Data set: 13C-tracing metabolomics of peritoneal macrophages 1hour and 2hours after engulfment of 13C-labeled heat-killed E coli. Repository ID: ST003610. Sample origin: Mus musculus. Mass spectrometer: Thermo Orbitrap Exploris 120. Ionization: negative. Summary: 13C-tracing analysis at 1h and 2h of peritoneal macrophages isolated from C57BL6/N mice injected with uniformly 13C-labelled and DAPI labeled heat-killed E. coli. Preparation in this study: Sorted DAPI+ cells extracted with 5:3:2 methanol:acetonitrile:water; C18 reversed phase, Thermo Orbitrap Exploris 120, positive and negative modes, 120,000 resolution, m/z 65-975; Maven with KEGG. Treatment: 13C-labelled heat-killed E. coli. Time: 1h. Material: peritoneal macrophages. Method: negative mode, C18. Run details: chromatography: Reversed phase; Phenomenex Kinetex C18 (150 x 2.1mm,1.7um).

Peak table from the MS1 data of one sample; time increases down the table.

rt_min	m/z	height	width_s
1.68	134.047	3.0e5	1
1.69	845.886	3.4e5	1
1.69	886.753	3.4e5	1
1.69	229.156	3.2e5	2
1.69	253.061	2.3e5	1
1.69	199.007	1.8e5	1
1.69	827.418	1.4e5	1
1.69	827.752	9.7e4	1
1.69	489.197	2.7e5	1
1.69	453.679	1.4e5	1
1.69	563.589	1.2e5	1
1.69	784.919	1.4e5	1
1.69	549.288	1.4e5	1
1.69	286.177	1.3e5	2
1.69	247.119	9.4e4	1
1.69	314.172	8.2e4	1
1.70	320.173	2.9e5	1
1.70	217.108	1.1e5	2
1.70	372.214	9.4e4	1
1.70	298.177	8.5e4	2
1.70	164.072	8.1e4	1
1.70	261.128	4.6e5	1
1.70	586.917	3.9e5	1
1.70	880.878	3.0e5	1
1.70	227.140	2.7e5	1
1.70	545.739	2.5e5	1
1.70	922.665	1.5e5	2
1.70	795.837	1.4e5	1
1.70	201.113	1.4e5	2
1.70	922.865	1.3e5	1
1.70	791.851	1.3e5	1
1.70	274.112	9.6e4	1
1.70	284.162	8.9e4	1
1.70	768.887	8.8e4	1
1.70	328.188	8.5e4	2
1.71	321.095	5.3e5	1
1.71	418.712	3.5e5	1
1.71	260.104	2.9e5	1
1.71	766.856	2.1e5	1
1.71	268.059	1.6e5	1
1.71	116.907	1.5e5	2
1.71	375.166	1.5e5	1
1.71	838.432	1.5e5	1
1.71	118.904	1.2e5	2
1.71	340.141	1.1e5	1
1.71	316.188	9.7e4	1
1.71	199.098	8.5e4	4
1.71	768.719	8.3e4	1
1.71	275.114	4.5e5	1
1.71	273.098	3.9e5	1
1.71	656.953	1.5e5	1
1.71	862.455	1.1e5	1
1.72	259.119	7.6e5	1
1.72	85.029	2.2e5	2
1.72	951.915	1.6e5	1
1.72	533.154	9.3e4	1
1.72	350.172	8.3e4	2
1.72	303.139	7.4e5	1
1.72	634.275	2.4e5	1
1.72	905.058	2.1e5	1
1.72	344.219	1.7e5	1
1.72	839.920	1.1e5	1
1.72	446.241	9.2e4	1
1.72	357.214	8.5e4	3
1.72	444.246	8.2e4	2
1.72	867.042	8.1e4	1
1.73	261.134	5.6e5	1
1.73	917.970	2.1e5	1
1.73	392.183	1.3e5	1
1.73	302.151	1.2e5	1
1.73	320.162	9.2e4	1
1.73	687.353	8.9e4	1
1.73	213.012	8.8e4	1
1.73	295.112	5.5e5	1
1.73	185.028	2.0e5	2
1.73	330.204	1.4e5	3
1.73	389.182	1.3e5	2
1.73	198.023	1.2e5	1
1.73	739.720	1.1e5	1
1.73	366.146	9.9e4	1
1.73	314.209	9.6e4	2
1.74	337.123	3.1e5	1
1.74	360.239	2.0e5	1
1.74	279.081	1.9e5	1
1.74	300.193	1.5e5	2
1.74	406.199	1.3e5	1
1.74	273.134	1.2e5	5
1.74	588.266	9.3e4	1
1.74	806.984	1.6e5	1
1.74	807.185	1.2e5	1
1.74	806.783	1.1e5	1
1.74	256.155	1.1e5	1
1.74	546.789	1.0e5	2
1.74	342.240	9.9e4	1
1.74	231.124	8.3e4	2
1.74	182.010	2.2e5	2
1.74	517.241	1.6e5	1
1.74	342.088	1.4e5	1
1.74	178.067	1.2e5	2
1.74	334.177	9.9e4	2
1.74	624.840	9.9e4	2
1.74	356.104	9.8e4	1
1.75	212.979	4.9e5	1
1.75	217.018	4.8e5	1
1.75	557.331	2.7e5	1
1.75	316.167	2.4e5	1
1.75	159.103	1.7e5	3
1.75	340.224	1.4e5	2
1.75	213.015	1.2e5	2
1.75	291.081	1.1e5	1
1.75	183.005	9.3e4	1
1.75	361.150	5.5e5	1
1.75	145.043	3.4e5	2
1.75	287.150	2.1e5	2
1.75	217.003	2.0e5	57
1.75	187.010	2.0e5	6
1.75	333.092	1.8e5	1
1.75	171.066	1.4e5	4
1.75	192.049	1.4e5	1
1.75	403.197	1.4e5	2
1.75	231.160	1.3e5	2
1.75	601.236	1.2e5	2
1.75	185.075	1.0e5	2
1.76	215.129	8.8e5	2
1.76	311.140	5.0e5	1
1.76	944.796	2.4e5	1
1.76	183.103	2.2e5	3
1.76	207.106	2.2e5	1
1.76	350.151	1.6e5	1
1.76	257.139	1.3e5	6
1.76	157.087	1.3e5	12
1.76	232.975	1.1e5	63
1.76	708.596	8.1e4	1
1.76	214.145	5.2e5	1
1.76	236.971	3.5e5	67
1.76	297.171	3.5e5	1
1.76	201.025	3.0e5	4
1.76	461.167	2.8e5	2
1.76	165.056	1.7e5	2
1.76	100.934	1.3e5	4
1.76	295.122	1.2e5	1
1.76	172.994	9.2e4	20
1.76	341.160	9.0e4	2
1.76	192.083	8.6e4	2
1.77	234.976	8.7e5	13
1.77	213.113	1.0e5	6
1.77	115.921	9.3e4	12
1.77	201.077	8.6e4	5
1.77	202.091	1.9e5	2
1.77	143.916	8.7e4	2
1.78	227.129	2.6e5	8
1.78	239.129	1.5e5	2
1.78	234.064	1.5e5	2
1.78	211.098	1.1e5	2
1.78	345.119	8.4e4	2
1.78	185.118	5.9e5	1
1.78	236.096	4.9e5	1
1.78	115.076	2.3e5	5
1.78	85.029	1.5e5	4
1.78	497.188	1.2e5	1
1.78	269.140	1.2e5	5
1.78	442.176	1.1e5	2
1.78	359.135	9.9e4	2
1.78	227.041	9.5e4	3
1.78	127.001	6.4e5	27
1.78	171.103	6.2e5	6
1.78	245.139	2.1e5	3
1.78	241.574	1.4e5	2
1.78	289.129	1.0e5	5
1.78	483.152	9.3e4	1
1.78	255.124	8.8e4	5
1.79	687.272	4.7e5	1
1.79	173.118	3.7e5	5
1.79	380.051	3.0e5	4
1.79	417.213	2.9e5	2
1.79	329.191	2.4e5	2
1.79	283.119	1.7e5	2
1.79	441.198	1.7e5	1
1.79	343.140	1.4e5	4
1.79	247.072	1.1e5	2
1.79	175.080	8.3e4	5
1.79	249.078	3.9e5	2
1.79	189.077	3.4e5	2
1.79	281.143	3.1e5	2
1.79	87.009	2.5e5	5
1.79	519.149	1.9e5	2
1.79	363.060	1.5e5	4
1.79	389.146	1.0e5	2
1.79	150.064	1.0e5	2
1.79	331.140	9.5e4	4
1.79	329.161	9.0e4	7
1.79	483.164	8.3e4	1
1.79	510.183	8.1e4	1
1.80	497.167	5.9e5	2
1.80	185.082	2.8e5	4
1.80	118.927	1.9e5	3
1.80	354.030	1.3e5	3
1.80	217.010	9.6e4	2
1.80	289.166	9.2e4	7
1.80	425.203	8.7e4	4
1.80	74.025	8.0e4	21
1.80	80.917	4.6e5	11
1.80	216.106	1.3e5	2
1.80	355.018	1.1e5	6
1.80	242.061	1.1e5	1
1.80	583.360	8.5e4	2
1.81	149.061	8.8e5	2
1.81	255.088	4.2e5	2
1.81	300.044	4.1e5	4
1.81	301.166	2.8e5	2
1.81	434.991	1.2e5	4
1.81	355.029	4.2e5	4
1.81	241.145	4.2e5	2
1.81	377.022	3.1e5	5
1.81	322.000	2.0e5	6
1.81	317.161	1.5e5	4
1.81	241.108	1.4e5	4
1.81	273.127	1.3e5	1
1.81	342.001	1.3e5	6
1.81	279.127	1.2e5	4
1.81	297.134	1.2e5	2
1.81	381.048	9.2e4	4
1.81	304.990	9.2e4	9
1.81	498.290	9.0e4	1
1.81	300.992	8.0e4	9
1.82	242.078	2.1e5	5
1.82	287.087	2.1e5	6
1.82	281.088	1.8e5	5
1.82	290.028	1.2e5	5
1.82	416.980	1.1e5	5
1.82	259.191	1.0e5	2
1.82	303.145	1.0e5	7
1.82	262.096	9.4e4	2
1.82	271.119	9.3e4	7
1.82	259.155	9.1e4	5
1.82	229.145	5.1e5	2
1.82	431.229	4.1e5	2
1.82	257.103	3.5e5	4
1.82	101.024	2.5e5	22
1.82	482.255	9.4e4	4
1.82	357.014	8.0e4	6
1.83	302.073	4.7e5	6
1.83	211.127	3.8e5	3
1.83	146.025	2.2e5	4
1.83	773.309	1.6e5	1
1.83	307.065	1.3e5	5
1.83	197.082	9.6e4	3
1.83	367.032	9.2e4	6
1.83	147.019	9.2e4	4
1.83	223.101	8.5e4	5
1.83	121.030	5.0e5	3
1.83	318.980	2.8e5	2
1.83	444.142	2.3e5	5
1.83	362.970	2.3e5	2
1.83	249.153	2.0e5	2
1.83	633.149	1.7e5	2
1.83	569.201	1.7e5	2
1.83	305.161	1.3e5	5
1.83	596.220	1.1e5	1
1.83	333.156	1.1e5	4
1.83	225.113	1.0e5	5
1.83	641.091	8.8e4	5
1.83	300.098	7.7e5	6
1.83	222.067	1.2e5	6
1.83	262.033	1.0e5	4
1.83	430.180	9.1e4	2
1.83	303.991	8.6e4	10
1.83	321.156	8.2e4	3
1.84	276.054	8.3e5	6
1.84	267.073	4.0e5	6
1.84	356.016	1.0e5	4
1.84	593.130	9.4e4	2
1.84	289.070	9.1e4	8
1.84	531.118	8.7e4	2
1.84	351.052	8.7e4	6
1.84	301.096	7.5e5	6
1.84	276.058	5.1e5	6
1.84	215.092	4.9e5	2
1.84	447.134	2.8e5	2
1.84	230.122	2.6e5	3
1.84	340.002	2.0e5	5
1.84	357.977	1.9e5	4
1.84	155.071	1.6e5	9
1.84	445.138	1.5e5	5
1.84	343.125	1.2e5	6
1.84	306.991	1.2e5	10
1.84	341.002	1.1e5	6
1.84	495.141	1.0e5	2
1.85	151.040	4.4e5	2
1.85	114.934	4.0e5	18
1.85	102.957	1.4e5	8
1.85	321.081	1.4e5	6
1.85	297.065	1.4e5	8
1.85	99.045	1.3e5	10
1.85	94.925	9.2e4	6
1.85	315.181	7.8e5	2
1.85	181.051	2.1e5	1
1.85	363.203	1.3e5	3
1.85	503.108	8.8e4	2
1.85	573.292	8.3e4	2
1.86	482.262	2.4e5	1
1.86	310.164	2.3e5	2
1.86	249.023	2.2e5	2
1.86	143.071	8.9e4	22
1.86	165.041	7.2e5	1
1.86	412.966	4.6e5	2
1.86	261.026	3.3e5	5
1.86	368.977	3.0e5	2
1.86	89.024	2.6e5	16
1.86	118.927	2.5e5	4
1.86	278.153	2.0e5	1
1.86	225.062	1.7e5	2
1.86	300.135	1.5e5	1
1.86	327.164	1.4e5	2
1.86	342.101	1.4e5	2
1.86	267.160	1.2e5	2
1.86	324.179	1.2e5	1
1.86	435.202	1.1e5	1
1.86	339.164	1.0e5	3
1.86	264.158	1.0e5	1
1.87	253.093	4.9e5	8
1.87	194.906	2.9e5	7
1.87	201.113	2.2e5	2
1.87	366.221	2.0e5	4
1.87	238.098	1.6e5	8
1.87	301.129	1.3e5	4
1.87	361.150	1.3e5	3
1.87	655.238	1.3e5	1
1.87	239.095	1.1e5	9
1.87	406.130	1.0e5	5
1.87	361.062	1.0e5	6
1.87	225.150	9.5e4	7
1.87	387.202	9.0e4	6
1.87	201.150	6.4e5	2
1.87	345.050	5.9e5	8
1.87	335.021	3.4e5	6
1.87	335.111	2.3e5	2
1.87	163.840	1.8e5	8
1.87	613.112	1.4e5	2
1.87	315.145	9.9e4	8
1.87	163.076	9.4e4	4
1.87	487.255	9.3e4	2
1.87	213.056	8.5e4	1
1.87	193.087	8.1e4	2
1.87	577.135	6.3e5	2
1.87	118.927	2.4e5	2
1.87	347.171	1.3e5	2
1.87	320.190	1.2e5	2
1.87	284.103	1.1e5	6
1.87	275.072	9.5e4	7
1.87	425.071	9.5e4	9
1.87	381.116	8.2e4	1
1.87	484.223	8.2e4	2
1.88	123.902	1.9e5	20
1.88	238.102	1.6e5	9
1.88	263.129	1.2e5	2
1.88	587.307	1.0e5	2
1.88	273.171	1.0e5	5
1.88	201.906	9.7e4	7
1.88	449.130	8.0e4	5
1.88	144.045	5.2e5	3
1.88	182.989	2.5e5	5
1.88	92.928	1.8e5	6
1.88	337.018	1.4e5	6
1.88	223.028	8.9e4	2
1.88	462.963	8.6e4	1
1.89	253.145	7.5e5	2
1.89	209.155	2.3e5	2
1.89	119.947	1.1e5	6
1.89	265.142	8.6e4	2
1.89	343.995	8.0e4	6
1.89	283.104	8.3e5	10
1.89	359.066	6.2e5	7
1.89	295.137	1.9e5	2
1.89	174.887	1.3e5	10
1.89	349.073	1.2e5	10
1.89	392.977	1.2e5	1
1.89	341.179	1.1e5	2
1.89	476.979	9.6e4	1
1.90	283.137	2.8e5	2
1.90	239.067	2.1e5	2
1.90	287.223	1.6e5	3
1.90	256.846	1.3e5	5
1.90	239.129	1.3e5	2
1.90	305.033	1.2e5	8
1.90	94.981	1.2e5	8
1.90	705.298	8.5e5	2
1.90	127.001	7.9e5	9
1.90	534.985	3.2e5	2
1.90	118.927	2.2e5	12
1.90	506.990	1.8e5	1
1.90	329.197	1.5e5	2
1.90	208.105	1.4e5	11
1.90	351.217	1.1e5	3
1.90	442.994	9.7e4	1
1.90	125.900	9.3e4	4
1.91	222.121	7.1e5	10
1.91	103.040	5.2e5	14
1.91	223.118	4.9e5	9
1.91	273.075	2.5e5	7
